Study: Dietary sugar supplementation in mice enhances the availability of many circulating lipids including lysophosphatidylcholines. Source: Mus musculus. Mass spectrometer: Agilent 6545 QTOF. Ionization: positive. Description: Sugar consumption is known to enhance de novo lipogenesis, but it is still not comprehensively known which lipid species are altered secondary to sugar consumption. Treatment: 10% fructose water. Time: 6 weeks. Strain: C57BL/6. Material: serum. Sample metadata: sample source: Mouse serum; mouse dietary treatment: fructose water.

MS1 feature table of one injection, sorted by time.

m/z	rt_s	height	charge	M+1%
373.2	115	8.7e2	-	-
660.4	115	4.7e2	-	-
550.9	116	1.7e3	-	-
368.3	116	1.4e3	-	-
219.1	116	7.4e2	-	-
249.2	116	4.8e2	-	-
1496.6	116	4.2e2	-	-
163.1	116	1.7e3	1	20
446.2	116	1.5e3	1	31
425.3	116	1.2e3	-	-
467.3	116	3.6e2	-	-
514.4	117	5.3e2	-	-
223.2	117	3.6e2	-	-
445.2	117	6.7e2	-	-
418.2	117	5.3e2	-	-
505.3	118	1.5e3	1	25
508.2	118	9.9e2	-	-
601.9	118	5.3e2	-	-
533.3	118	5.0e2	-	-
207.1	118	3.9e2	-	-
811.3	118	1.7e3	1	58
185.1	118	8.5e2	-	-
623.4	118	7.5e2	-	-
622.4	118	7.4e2	-	-
579.4	118	6.8e2	-	-
158.2	118	5.8e2	-	-
246.2	118	4.8e2	-	-
446.2	119	1.7e3	-	-
223.2	119	4.5e2	-	-
231.1	119	4.2e2	-	-
233.1	119	3.5e2	-	-
601.4	119	6.4e2	-	-
645.4	119	4.1e2	-	-
157.1	119	3.8e2	-	-
427.1	120	1.3e3	1	24
203.1	120	1.0e3	-	-
219.2	120	9.9e2	-	-
477.3	120	8.0e2	-	-
189.1	120	5.8e2	-	-
579.9	120	5.6e2	-	-
175.1	120	3.7e2	-	-
327.2	120	3.6e2	-	-
159.1	120	1.1e3	-	-
413.2	120	3.7e2	-	-
233.1	120	3.5e2	-	-
623.9	121	3.6e2	-	-
535.3	121	1.1e3	-	-
527.3	121	4.1e2	-	-
446.3	122	1.6e3	-	-
279.1	122	5.4e2	-	-
219.2	123	5.7e2	-	-
251.1	123	5.0e2	-	-
536.3	123	4.1e2	-	-
920.6	123	1.1e3	1	52
456.3	123	9.3e2	-	-
469.8	123	6.1e2	-	-
557.9	123	5.7e2	-	-
427.3	123	5.2e2	-	-
309.1	124	8.9e2	-	-
409.3	124	5.4e2	-	-
877.5	124	8.3e2	1	32
535.8	124	7.8e2	-	-
513.8	124	7.8e2	-	-
964.6	124	7.3e2	1	53
426.3	125	2.2e3	-	-
469.3	125	1.3e3	-	-
557.4	125	1.0e3	-	-
447.3	125	9.4e2	-	-
280.3	125	5.4e2	-	-
251.2	125	4.8e2	-	-
251.2	125	3.9e2	-	-
491.8	126	7.4e2	-	-
242.9	126	3.9e2	-	-
386.3	126	6.1e2	-	-
254.2	126	5.9e2	-	-
390.9	126	3.6e2	-	-
832.5	127	2.3e3	1	46
876.5	127	1.5e3	-	-
513.3	127	1.3e3	-	-
491.3	127	1.2e3	-	-
1008.6	127	5.2e2	-	-
447.8	127	5.1e2	-	-
483.3	127	4.3e2	-	-
253.2	127	7.0e2	-	-
357.2	127	6.4e2	-	-
247.2	127	5.2e2	-	-
572.4	127	4.8e2	-	-
425.3	127	4.5e2	-	-
444.3	127	3.7e2	-	-
848.5	127	3.6e2	-	-
170.2	128	4.4e2	-	-
258.2	128	4.5e2	-	-
292.2	128	4.4e2	-	-
258.2	128	3.9e2	-	-
280.3	129	5.6e2	-	-
225.1	130	7.8e2	-	-
892.5	130	3.6e2	-	-
226.2	130	1.0e3	-	-
385.2	131	3.9e2	-	-
157.1	131	3.5e2	-	-
514.4	132	8.6e2	-	-
1496.6	132	4.3e2	-	-
560.3	132	6.8e2	-	-
280.3	132	5.7e2	-	-
368.3	132	5.1e2	-	-
255.2	133	5.6e2	-	-
543.3	133	3.6e2	-	-
237.2	133	5.7e2	-	-
484.3	134	1.8e3	-	-
440.3	134	4.7e2	-	-
269.2	134	6.1e2	-	-
230.2	134	4.2e2	-	-
244.3	135	1.3e3	-	-
390.9	135	4.0e2	-	-
389.3	135	3.5e2	-	-
415.2	136	7.6e2	-	-
485.4	136	5.2e2	-	-
612.4	136	2.2e3	1	37
269.2	136	6.6e2	-	-
515.4	136	3.9e2	-	-
158.2	137	7.2e2	-	-
726.0	137	3.9e2	-	-
528.4	137	3.5e2	-	-
502.3	137	7.8e2	1	44
668.0	138	5.9e2	-	-
288.3	138	4.1e2	-	-
725.5	139	8.4e2	-	-
569.4	139	5.0e2	-	-
525.3	139	3.9e2	-	-
272.3	140	1.0e3	-	-
725.0	140	8.7e2	-	-
996.6	140	4.1e2	1	62
568.3	141	1.4e3	-	-
498.8	141	1.4e3	1	35
171.1	141	4.4e2	-	-
524.3	141	1.2e3	-	-
499.3	141	8.9e2	-	-
902.8	141	6.5e2	-	-
481.3	141	3.7e2	-	-
302.2	142	1.4e3	1	24
946.8	142	8.5e2	-	-
285.2	142	4.6e2	-	-
480.3	142	6.0e2	-	-
267.2	142	5.3e2	-	-
254.3	142	5.3e2	-	-
236.2	142	4.2e2	-	-
272.3	143	1.2e3	-	-
483.6	143	8.4e2	-	-
716.4	143	3.9e2	-	-
186.2	144	3.5e2	-	-
256.3	144	7.7e2	-	-
760.5	145	4.5e2	-	-
498.3	145	3.6e2	-	-
1078.8	145	5.5e2	-	-
256.2	145	5.4e2	-	-
335.2	145	3.8e2	-	-
463.2	146	6.5e2	-	-
409.2	146	2.0e3	1	30
726.0	146	4.0e2	-	-
389.2	147	4.8e2	-	-
436.3	147	3.7e2	-	-
431.2	147	1.1e3	-	-
184.2	147	6.3e2	-	-
572.4	147	6.0e2	-	-
320.3	148	1.2e3	-	-
484.0	148	7.4e2	-	-
1474.7	148	5.3e2	-	-
441.4	148	3.7e2	-	-
475.3	148	1.8e3	1	22
313.2	148	1.6e3	1	19
542.4	148	1.4e3	-	-
489.3	148	1.3e3	-	-
331.1	148	1.2e3	-	-
1144.7	148	5.5e2	-	-
379.2	149	1.8e3	1	32
924.8	149	1.0e3	-	-
238.1	149	8.3e2	-	-
444.3	149	4.0e2	-	-
616.5	149	2.0e3	1	35
572.9	149	1.7e3	-	-
1122.7	149	8.5e2	-	-
404.2	149	5.6e2	-	-
394.3	150	3.8e2	-	-
291.2	150	4.9e2	-	-
395.1	150	4.1e2	-	-
457.3	151	5.0e2	-	-
357.2	151	4.9e2	-	-
543.4	151	4.1e2	-	-
369.2	151	1.3e3	-	-
393.8	151	8.3e2	1	42
470.3	151	5.1e2	-	-
455.4	151	4.4e2	-	-
279.2	151	4.2e2	-	-
390.9	151	3.9e2	-	-
269.2	152	4.7e2	-	-
786.5	152	5.0e2	-	-
456.3	153	1.5e3	-	-
297.2	153	8.6e2	-	-
370.2	153	4.8e2	-	-
386.2	153	4.8e2	-	-
